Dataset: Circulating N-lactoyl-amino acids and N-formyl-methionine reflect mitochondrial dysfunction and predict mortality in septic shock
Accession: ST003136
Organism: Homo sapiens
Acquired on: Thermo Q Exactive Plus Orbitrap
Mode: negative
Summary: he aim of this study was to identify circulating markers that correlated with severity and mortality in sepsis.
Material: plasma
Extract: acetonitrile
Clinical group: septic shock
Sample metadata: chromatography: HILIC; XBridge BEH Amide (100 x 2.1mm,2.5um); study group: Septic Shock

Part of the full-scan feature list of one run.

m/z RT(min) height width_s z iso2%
94.066 2.15 9.1e4 15 - -
427.080 2.15 9.1e4 8 - -
189.049 2.15 9.0e4 29 - -
410.161 2.15 8.9e4 14 - -
331.130 2.15 7.7e4 22 - -
254.920 2.15 7.5e4 14 - -
142.033 2.15 7.4e4 16 - -
173.072 2.15 7.3e4 12 - -
163.099 2.15 6.9e4 16 - -
221.118 2.15 6.2e4 9 - -
516.557 2.17 1.7e5 16 - -
381.049 2.17 1.4e5 19 - -
175.051 2.17 1.3e5 24 - -
261.007 2.17 1.1e5 17 - -
242.985 2.17 8.1e4 36 - -
541.144 2.17 7.0e4 13 - -
189.004 2.17 6.5e4 6 - -
255.194 2.17 6.4e4 12 - -
668.215 2.19 6.0e5 8 1 -
122.033 2.19 2.1e5 16 - -
474.161 2.19 2.0e5 24 1 -
113.061 2.19 1.9e5 17 - -
195.066 2.19 1.9e5 27 - -
441.039 2.19 1.4e5 7 - -
343.086 2.19 1.3e5 16 - -
784.287 2.19 1.1e5 8 - -
305.679 2.19 8.2e4 9 - -
501.282 2.19 7.2e4 18 - -
361.223 2.19 6.8e4 23 - -
198.114 2.21 9.5e5 21 1 -
336.159 2.21 3.3e5 13 - -
147.066 2.21 2.6e5 13 - -
510.254 2.21 2.3e5 28 - -
293.107 2.21 1.8e5 21 - -
225.113 2.21 1.7e5 14 - -
369.156 2.21 1.7e5 14 - -
178.015 2.21 1.6e5 17 - -
199.134 2.21 1.6e5 19 - -
132.067 2.21 1.4e5 9 - -
355.168 2.21 9.8e4 27 - -
317.114 2.21 8.9e4 7 - -
348.103 2.21 7.8e4 10 - -
207.051 2.21 7.6e4 30 - -
373.096 2.21 7.3e4 14 - -
93.035 2.23 1.4e6 33 1 -
194.997 2.23 1.0e6 12 - -
140.986 2.23 4.7e5 10 - -
711.210 2.23 4.5e5 9 1 -
230.977 2.23 3.7e5 9 - -
490.176 2.23 2.0e5 23 - -
425.048 2.23 1.6e5 17 - -
257.078 2.23 1.4e5 13 - -
179.997 2.23 1.1e5 12 - -
329.176 2.23 1.1e5 29 - -
361.202 2.23 9.9e4 26 - -
152.048 2.23 9.1e4 9 - -
162.077 2.23 8.7e4 6 - -
196.053 2.23 8.1e4 8 - -
124.040 2.23 8.0e4 20 - -
122.037 2.23 7.1e4 14 - -
162.023 2.23 6.4e4 15 - -
101.061 2.24 1.4e6 10 - -
580.363 2.24 5.1e5 24 1 -
167.035 2.24 2.1e5 16 - -
178.844 2.24 1.8e5 12 - -
579.350 2.24 1.5e5 20 - -
180.842 2.24 1.5e5 14 - -
269.129 2.24 1.2e5 18 - -
167.083 2.24 1.2e5 9 - -
463.224 2.24 8.9e4 24 - -
167.066 2.24 7.6e4 20 - -
582.378 2.26 5.6e5 20 1 -
130.066 2.26 4.8e5 5 - -
409.157 2.26 4.8e5 16 - -
197.057 2.26 2.6e5 9 - -
411.154 2.26 1.6e5 15 - -
106.044 2.26 1.2e5 11 - -
123.045 2.26 1.1e5 17 - -
100.004 2.26 1.1e5 29 - -
187.028 2.26 1.0e5 8 - -
259.109 2.26 8.5e4 14 - -
390.979 2.26 7.6e4 10 - -
253.083 2.26 7.4e4 6 - -
543.143 2.26 7.0e4 13 - -
124.052 2.26 6.4e4 13 - -
132.075 2.28 1.3e6 6 - -
345.156 2.28 4.0e5 27 - -
331.191 2.28 3.4e5 24 1 -
283.130 2.28 1.8e5 6 - -
113.036 2.28 1.7e5 9 - -
761.271 2.28 1.5e5 26 1 -
176.002 2.28 1.1e5 12 - -
563.347 2.28 1.1e5 22 - -
115.015 2.28 9.0e4 10 - -
388.981 2.28 8.6e4 7 - -
511.256 2.28 8.5e4 28 - -
619.193 2.28 7.3e4 7 - -
85.005 2.30 8.8e5 36 - -
83.025 2.30 7.5e5 10 - -
111.020 2.30 7.2e5 10 - -
609.108 2.30 2.2e5 8 1 -
223.134 2.30 1.8e5 19 - -
552.331 2.30 1.7e5 21 - -
580.183 2.30 1.2e5 8 - -
255.620 2.30 1.2e5 17 - -
536.146 2.30 9.6e4 5 - -
532.151 2.30 8.3e4 17 - -
333.156 2.30 6.8e4 24 - -
179.046 2.30 6.6e4 7 - -
218.046 2.32 8.1e5 18 1 -
453.080 2.32 7.6e5 18 1 8
194.055 2.32 6.0e5 22 - -
578.346 2.32 5.6e5 20 - -
537.331 2.32 3.8e5 22 - -
195.043 2.32 2.5e5 20 - -
343.213 2.32 2.4e5 27 1 -
91.056 2.32 1.7e5 15 - -
131.077 2.32 1.5e5 15 - -
374.255 2.32 1.2e5 21 - -
194.075 2.32 1.1e5 17 - -
176.035 2.32 9.4e4 41 - -
297.182 2.32 9.0e4 26 - -
188.035 2.32 7.8e4 12 - -
346.087 2.32 7.7e4 23 - -
204.076 2.32 6.6e4 13 - -
656.272 2.34 1.3e5 11 - -
514.193 2.34 8.8e4 13 - -
439.234 2.34 7.9e4 11 - -
325.002 2.34 7.7e4 6 - -
459.297 2.34 7.3e4 19 - -
221.067 2.34 7.3e4 13 - -
689.379 2.34 6.8e4 6 - -
180.013 2.36 1.3e6 14 1 5
130.066 2.36 1.1e6 13 - -
171.139 2.36 7.7e5 22 1 -
129.019 2.36 7.7e5 12 1 9
476.278 2.36 4.3e5 24 1 -
259.130 2.36 3.5e5 11 1 -
239.079 2.36 2.6e5 12 - -
256.133 2.36 2.4e5 29 - -
500.279 2.36 2.3e5 18 - -
467.156 2.36 2.1e5 28 - -
139.051 2.36 1.9e5 11 - -
524.279 2.36 1.3e5 18 - -
149.047 2.36 1.3e5 11 - -
152.011 2.36 1.2e5 12 - -
556.326 2.36 1.2e5 12 - -
165.019 2.36 9.6e4 48 - -
561.332 2.36 9.6e4 21 - -
218.082 2.36 8.8e4 21 - -
105.038 2.36 8.6e4 15 - -
497.121 2.36 8.3e4 9 - -
179.071 2.36 8.0e4 22 - -
346.159 2.36 7.5e4 26 - -
245.114 2.36 7.1e4 8 - -
540.331 2.36 6.9e4 15 - -
160.040 2.36 6.8e4 14 - -
242.115 2.36 6.3e4 6 - -
309.055 2.38 1.2e6 13 1 5
199.109 2.38 1.0e6 12 1 -
480.310 2.38 4.4e5 19 1 -
85.030 2.38 2.3e5 42 - -
257.042 2.38 1.6e5 15 - -
171.056 2.38 1.2e5 17 - -
538.335 2.38 1.2e5 22 - -
434.132 2.38 9.1e4 7 - -
164.989 2.38 9.0e4 12 - -
181.020 2.38 8.8e4 17 - -
224.060 2.38 7.9e4 12 - -
431.146 2.40 3.9e5 14 1 -
478.294 2.40 3.0e5 22 1 -
181.054 2.40 2.9e5 11 - -
241.075 2.40 2.3e5 10 - -
265.065 2.40 2.3e5 12 - -
504.108 2.40 1.5e5 12 - -
131.076 2.40 1.2e5 14 - -
194.031 2.40 9.9e4 15 - -
276.049 2.40 8.0e4 11 - -
158.061 2.40 7.9e4 21 - -
175.072 2.40 6.5e4 8 - -
216.028 2.42 4.2e5 12 - -
392.121 2.42 2.4e5 11 1 -
293.971 2.42 1.8e5 14 - -
475.183 2.42 1.4e5 13 - -
372.239 2.42 8.3e4 15 - -
226.049 2.42 8.2e4 11 - -
279.023 2.42 7.5e4 8 - -
110.036 2.44 2.9e5 12 - -
127.001 2.44 8.6e4 14 - -
252.005 2.44 7.2e4 9 - -
163.043 2.44 6.6e4 7 - -
168.041 2.46 1.2e5 12 - -
249.063 2.48 5.1e5 13 1 -
648.200 2.48 1.2e5 8 - -
169.123 2.50 5.8e5 20 1 -
194.053 2.50 5.1e5 20 - -
134.895 2.50 2.8e5 15 - -
187.024 2.50 1.5e5 6 - -
136.892 2.50 9.0e4 14 - -
230.023 2.50 8.4e4 17 - -
